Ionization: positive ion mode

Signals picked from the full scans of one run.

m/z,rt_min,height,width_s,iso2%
109.023,12.51,5.1e0,4,-
143.965,12.52,3.5e1,26,-
101.506,12.52,7.1e0,9,-
335.268,12.52,1.1e1,7,-
165.993,12.53,1.7e1,4,-
115.968,12.54,2.8e1,17,-
145.960,12.54,1.9e1,6,-
101.072,12.54,1.3e1,10,-
100.017,12.55,1.1e1,6,-
144.988,12.55,7.4e0,4,-
167.989,12.55,6.1e0,7,-
243.887,12.56,2.1e1,5,-
154.973,12.56,1.7e1,5,-
128.954,12.57,1.5e1,4,-
163.990,12.57,4.1e0,3,-
184.987,12.57,3.9e1,4,-
142.991,12.57,1.2e1,4,-
138.982,12.59,1.4e1,2,-
205.091,12.60,7.1e0,5,-
114.020,12.60,6.5e0,4,-
295.895,12.60,5.1e0,4,-
122.964,12.60,2.0e0,7,-
245.882,12.61,7.4e0,4,-
108.965,12.62,5.1e0,6,-
158.969,12.63,3.6e1,5,-
113.014,12.63,1.8e1,5,-
110.522,12.63,7.1e0,5,-
101.971,12.63,4.1e0,8,-
188.985,12.63,3.0e0,5,-
125.966,12.63,1.0e1,6,-
100.959,12.63,6.1e0,6,-
146.980,12.64,7.1e0,5,-
101.071,12.65,1.0e1,9,-
424.384,12.66,6.1e0,6,-
286.893,12.66,5.1e0,4,-
112.080,12.66,2.0e0,5,-
110.018,12.67,2.7e1,6,-
223.995,12.67,1.3e1,6,-
100.015,12.67,1.3e1,6,-
284.910,12.67,8.1e0,4,-
114.018,12.67,6.1e0,5,-
224.990,12.68,5.1e0,5,-
126.964,12.68,5.1e0,4,-
241.892,12.69,2.9e1,4,-
113.017,12.69,2.7e1,11,-
156.994,12.69,1.4e1,4,-
102.086,12.69,5.1e0,5,-
127.968,12.69,4.1e0,5,-
182.196,12.70,6.1e0,2,-
205.084,12.70,5.1e0,5,-
116.971,12.70,5.1e0,3,-
337.282,12.71,3.4e1,8,-
142.992,12.71,1.1e1,8,-
513.444,12.71,3.0e0,7,-
429.326,12.72,2.0e1,4,-
141.991,12.72,1.9e1,4,-
130.969,12.72,1.5e1,9,-
128.951,12.72,1.4e1,5,-
101.512,12.73,9.7e0,3,-
112.962,12.73,7.1e0,4,-
139.030,12.73,4.1e0,5,-
288.898,12.73,3.0e0,4,-
112.091,12.73,3.0e0,6,-
137.967,12.73,1.2e1,10,-
166.996,12.73,5.1e0,6,-
115.968,12.74,2.8e1,20,-
141.000,12.74,2.2e1,13,-
158.004,12.74,8.5e0,6,-
109.024,12.74,6.1e0,5,-
338.276,12.75,6.1e0,3,-
161.975,12.75,3.4e0,5,-
239.900,12.75,2.0e0,5,-
113.419,12.76,2.0e0,5,-
429.335,12.77,2.1e1,4,-
156.990,12.77,1.2e1,8,-
715.166,12.77,3.0e0,3,-
391.298,12.77,3.0e0,3,-
101.505,12.78,7.5e0,4,-
531.279,12.78,6.1e0,4,-
186.001,12.78,4.1e0,5,-
570.472,12.78,2.0e0,4,-
145.960,12.79,2.0e1,2,-
149.030,12.79,8.1e0,11,-
250.870,12.79,6.1e0,3,-
153.990,12.79,4.1e0,3,-
141.960,12.80,4.0e1,3,-
429.327,12.80,3.1e1,5,-
100.011,12.80,1.2e1,5,-
512.424,12.80,9.1e0,3,-
363.312,12.81,1.2e1,6,-
223.987,12.82,1.4e1,8,-
114.982,12.82,4.1e0,6,-
240.889,12.82,3.0e0,5,-
105.959,12.82,2.0e0,3,-
113.968,12.83,3.0e1,15,-
195.996,12.83,7.1e0,4,-
147.955,12.83,6.1e0,6,-
469.395,12.84,5.1e0,3,-
110.521,12.84,4.1e0,4,-
140.995,12.85,2.9e1,7,-
241.885,12.85,1.9e1,7,-
128.954,12.86,1.7e1,4,-
169.977,12.86,6.1e0,3,-
161.978,12.87,6.1e0,4,-
108.521,12.88,2.0e0,6,-
385.298,12.89,1.6e1,7,-
265.874,12.89,3.0e0,4,-
145.961,12.90,1.7e1,6,-
158.004,12.90,8.1e0,3,-
112.563,12.90,3.0e0,3,-
563.224,12.91,2.0e0,3,-
111.455,12.91,2.0e0,3,-
140.999,12.92,2.7e1,5,-
408.378,12.92,8.1e0,4,-
387.307,12.92,4.1e0,2,-
187.976,12.93,4.1e0,5,-
111.685,12.93,3.6e0,3,-
113.018,12.94,2.2e1,12,-
165.988,12.94,1.7e1,5,-
101.067,12.94,1.3e1,3,-
451.370,12.94,4.2e0,3,-
241.889,12.95,2.6e1,7,-
128.952,12.95,1.0e1,6,-
140.994,12.97,3.3e1,5,-
149.957,12.97,7.3e0,2,-
144.993,12.97,5.6e0,3,-
109.523,12.97,4.1e0,3,-
158.969,13.00,3.2e1,4,-
100.014,13.00,1.5e1,16,-
167.986,13.00,5.1e0,3,-
259.909,13.00,2.0e0,5,-
570.446,13.02,3.3e0,4,-
308.884,13.02,2.0e0,4,-
117.962,13.03,1.1e1,11,-
111.123,13.03,3.0e0,7,-
115.967,13.04,2.5e1,6,-
125.971,13.04,9.1e0,4,-
114.973,13.04,6.1e0,3,-
102.511,13.04,4.1e0,4,-
510.327,13.04,3.0e0,4,-
286.915,13.05,9.1e0,2,-
164.002,13.05,3.0e0,6,-
224.998,13.05,3.0e0,5,-
223.999,13.06,1.9e1,3,-
113.518,13.06,6.1e0,3,-
103.959,13.06,2.0e0,4,-
509.284,13.07,7.1e0,4,-
111.810,13.07,3.2e0,3,-
111.907,13.07,3.0e0,2,-
460.753,13.07,3.0e0,5,-
156.989,13.08,1.1e1,5,-
117.965,13.08,1.1e1,14,-
337.282,13.09,3.3e1,8,-
128.952,13.09,1.2e1,7,-
182.973,13.10,3.2e1,9,-
113.967,13.11,2.5e1,9,-
286.918,13.11,8.1e0,4,-
110.522,13.11,3.0e0,4,-
176.950,13.11,3.0e0,5,-
101.074,13.12,1.4e1,12,-
101.964,13.12,4.1e0,7,-
112.204,13.12,2.0e0,4,-
158.965,13.13,2.9e1,7,-
155.980,13.13,8.1e0,4,-
258.902,13.13,7.1e0,5,-
340.363,13.13,5.1e0,7,-
115.970,13.15,3.2e1,6,-
141.960,13.15,2.9e1,5,-
243.884,13.15,2.6e1,6,-
113.968,13.15,2.5e1,7,-
143.001,13.15,1.4e1,4,-
114.018,13.15,8.1e0,7,-
108.027,13.15,3.0e0,6,-
140.947,13.16,9.1e0,4,-
112.968,13.16,6.6e0,4,-
526.414,13.16,6.1e0,3,-
284.910,13.17,1.5e1,5,-
509.427,13.17,4.1e0,4,-
111.978,13.17,8.3e0,8,-
130.003,13.17,3.0e0,4,-
182.968,13.18,3.0e1,5,-
155.971,13.18,3.3e0,5,-
335.258,13.18,3.0e0,4,-
128.030,13.18,3.0e0,3,-
114.094,13.18,3.0e0,3,-
186.975,13.19,3.0e1,8,-
564.555,13.19,4.1e0,2,-
151.977,13.19,4.1e0,4,-
115.966,13.20,2.6e1,6,-
100.016,13.20,1.9e1,12,-
256.923,13.20,1.1e1,5,-
143.966,13.21,3.8e1,6,-
182.972,13.21,2.8e1,3,-
112.114,13.21,4.1e0,3,-
570.483,13.22,6.1e0,4,-
418.240,13.22,3.0e0,4,-
337.284,13.23,1.8e1,2,-
142.989,13.23,1.5e1,8,-
156.996,13.23,1.0e1,5,-
183.961,13.23,6.1e0,6,-
160.981,13.23,4.1e0,4,-
154.971,13.23,1.4e1,8,-
110.514,13.23,3.1e0,7,-
141.989,13.24,2.8e1,6,-
113.014,13.24,2.4e1,4,-
102.091,13.24,4.1e0,5,-
272.896,13.25,6.1e0,4,-
244.892,13.25,5.1e0,3,-
285.917,13.26,5.1e0,4,-
149.030,13.26,5.1e0,6,-
114.966,13.26,4.1e0,3,-
115.970,13.27,2.7e1,5,-
165.993,13.27,1.6e1,7,-
101.508,13.27,9.7e0,9,-
112.967,13.27,6.1e0,7,-
124.964,13.27,5.1e0,3,-
286.916,13.28,7.2e0,6,-
111.869,13.28,3.0e0,4,-
140.999,13.28,3.4e1,10,-
428.440,13.28,2.0e0,5,-
282.931,13.29,6.1e0,4,-
144.985,13.30,1.2e1,3,-
101.013,13.30,9.1e0,15,-
108.019,13.30,3.0e0,4,-
101.009,13.31,1.1e1,2,-
102.033,13.31,3.9e0,5,-
545.186,13.31,2.0e0,5,-
113.018,13.32,2.2e1,4,-
102.126,13.32,7.1e0,4,-
183.970,13.32,5.1e0,2,-
153.131,13.32,3.0e0,3,-
143.965,13.33,3.6e1,4,-
145.964,13.33,1.7e1,5,-
156.992,13.33,1.3e1,5,-
146.981,13.34,6.1e0,5,-
687.137,13.34,3.5e0,4,-
539.206,13.34,2.5e1,8,-
178.987,13.34,8.1e0,4,-
115.967,13.35,2.6e1,11,-
301.005,13.35,7.1e0,3,-
124.970,13.35,6.1e0,3,-
163.991,13.35,5.1e0,5,-
509.417,13.35,4.1e0,4,-
354.946,13.36,4.1e0,5,-
1126.274,13.36,2.0e0,5,-
137.974,13.37,1.2e1,5,-
646.602,13.37,3.0e0,4,-
114.016,13.38,9.1e0,17,-
506.239,13.38,5.1e0,3,-
111.114,13.38,4.7e0,3,-
169.979,13.38,4.1e0,3,-
243.890,13.39,3.1e1,3,-
117.965,13.39,1.4e1,6,-
304.971,13.39,9.1e0,6,-
167.982,13.39,4.1e0,5,-
182.969,13.39,2.9e1,7,-
113.966,13.39,2.2e1,30,-
100.014,13.39,1.6e1,5,-
448.273,13.39,1.3e1,10,-
579.205,13.39,3.0e0,3,-
125.978,13.40,9.1e0,6,-
144.991,13.40,8.1e0,3,-
108.958,13.40,5.1e0,2,-
548.529,13.40,2.0e0,4,-
113.017,13.41,3.1e1,15,-
147.952,13.41,6.8e0,4,-
375.271,13.41,2.0e0,4,-
117.958,13.42,7.0e0,4,-
101.072,13.43,2.0e1,17,-
128.955,13.43,1.2e1,3,-
607.193,13.43,4.1e0,4,-
215.126,13.43,2.0e0,6,-
158.967,13.45,2.9e1,11,-
834.633,13.45,4.1e0,2,-
270.095,13.45,1.4e1,4,-
142.988,13.46,1.8e1,3,-
113.523,13.46,7.1e0,4,-
140.470,13.46,5.0e0,3,-
109.515,13.46,3.0e0,3,-
101.507,13.47,9.1e0,7,-
473.264,13.47,6.1e0,4,-
112.961,13.48,6.1e0,3,-
140.962,13.49,1.3e1,5,-
256.905,13.49,8.1e0,4,-
158.009,13.49,7.1e0,4,-
101.965,13.49,6.8e0,8,-
340.351,13.49,2.0e0,5,-
101.012,13.50,8.9e0,3,-
312.269,13.50,2.6e1,8,-
124.957,13.50,5.1e0,4,-
578.197,13.50,5.1e0,3,-
284.924,13.51,1.5e1,5,-
137.969,13.51,1.1e1,6,-
751.517,13.51,5.1e0,3,-
297.885,13.51,3.0e0,4,-
245.883,13.52,2.1e1,6,-
100.962,13.52,7.1e0,4,-
153.976,13.52,5.1e0,8,-
408.377,13.53,3.0e0,4,-
505.268,13.54,2.0e1,6,-
101.510,13.54,1.1e1,8,-
354.951,13.54,4.1e0,5,-
241.886,13.55,2.3e1,3,-
165.992,13.55,1.7e1,3,-
111.629,13.55,4.1e0,5,-
247.891,13.56,5.1e0,3,-
521.274,13.57,3.0e0,4,-
505.258,13.58,2.0e1,7,-
100.011,13.58,1.7e1,8,-
487.290,13.59,7.4e0,5,-
417.230,13.59,7.1e0,7,-
182.191,13.59,7.1e0,4,-
126.966,13.59,5.1e0,8,-
111.332,13.59,2.0e0,5,-
246.879,13.59,2.0e0,5,-
156.994,13.60,5.1e0,3,-
591.093,13.60,3.0e0,4,-
110.019,13.61,2.5e1,45,-
483.281,13.61,2.0e1,2,-
101.963,13.61,5.1e0,5,-
702.520,13.61,5.1e0,4,-
267.891,13.61,3.5e0,4,-
131.534,13.61,3.0e0,3,-
112.519,13.61,3.1e1,21,-
145.956,13.61,2.7e1,10,-
108.971,13.61,5.1e0,3,-
110.954,13.61,2.0e0,5,-
100.014,13.62,1.9e1,5,-
128.968,13.62,5.7e0,5,-
169.975,13.62,4.4e0,6,-
605.442,13.62,2.0e0,4,-
141.958,13.63,2.8e1,7,-
223.994,13.63,1.9e1,4,-
153.965,13.63,5.1e0,6,-
465.263,13.64,3.7e1,7,-
141.986,13.64,3.4e1,3,-
117.968,13.64,1.2e1,5,-
149.027,13.64,7.1e0,3,-
153.123,13.64,4.1e0,3,-
271.099,13.65,7.1e0,6,-
589.442,13.65,2.0e0,4,-
223.990,13.66,2.3e1,9,-
539.204,13.66,2.2e1,7,-
101.072,13.66,1.7e1,12,-
165.996,13.66,1.6e1,8,-
473.297,13.66,3.0e0,4,-
284.915,13.67,1.8e1,5,-
448.254,13.67,1.1e1,4,-
110.529,13.67,4.1e0,3,-
111.700,13.67,3.0e0,3,-
113.019,13.67,3.4e1,9,-
241.886,13.67,1.9e1,8,-
102.957,13.68,3.0e0,5,-
154.969,13.69,1.6e1,5,-
540.198,13.69,9.1e0,7,-
138.979,13.69,9.1e0,8,-
195.999,13.69,4.1e0,4,-
101.508,13.70,1.5e1,8,-
795.532,13.70,6.1e0,4,-
465.273,13.71,3.7e1,9,-
124.966,13.71,7.1e0,4,-
466.422,13.71,5.1e0,2,-
105.952,13.71,3.0e0,4,-
101.008,13.72,8.9e0,5,-
291.122,13.72,3.0e0,4,-
457.215,13.72,3.0e0,5,-
117.957,13.72,1.4e1,4,-
102.130,13.72,9.1e0,9,-
582.627,13.72,3.1e0,5,-
142.997,13.73,1.3e1,4,-
172.985,13.73,4.1e0,6,-
165.990,13.74,1.5e1,4,-
505.260,13.74,1.4e1,4,-
270.097,13.74,1.3e1,4,-
201.971,13.74,2.0e0,5,-
243.891,13.75,3.8e1,5,-
138.985,13.75,1.2e1,4,-
286.919,13.75,1.2e1,4,-
117.962,13.75,1.1e1,4,-
539.197,13.76,2.8e1,3,-
447.264,13.77,2.1e1,4,-
284.921,13.77,2.0e1,5,-
465.264,13.78,2.8e1,6,-
112.519,13.78,3.5e1,13,-
790.597,13.78,9.1e0,4,-
167.991,13.78,8.1e0,5,-
540.444,13.78,5.1e0,4,-
114.016,13.79,9.4e0,6,-
224.998,13.79,7.0e0,3,-
186.980,13.80,3.0e1,10,-
510.454,13.80,6.1e0,5,-
141.986,13.81,3.7e1,4,-
144.987,13.81,1.0e1,4,-
165.994,13.82,1.8e1,8,-
751.510,13.82,1.0e1,6,-
570.478,13.82,6.1e0,4,-
560.534,13.82,3.0e0,5,-
596.579,13.83,6.1e0,5,-
158.970,13.83,2.4e1,10,-
117.963,13.83,1.4e1,4,-
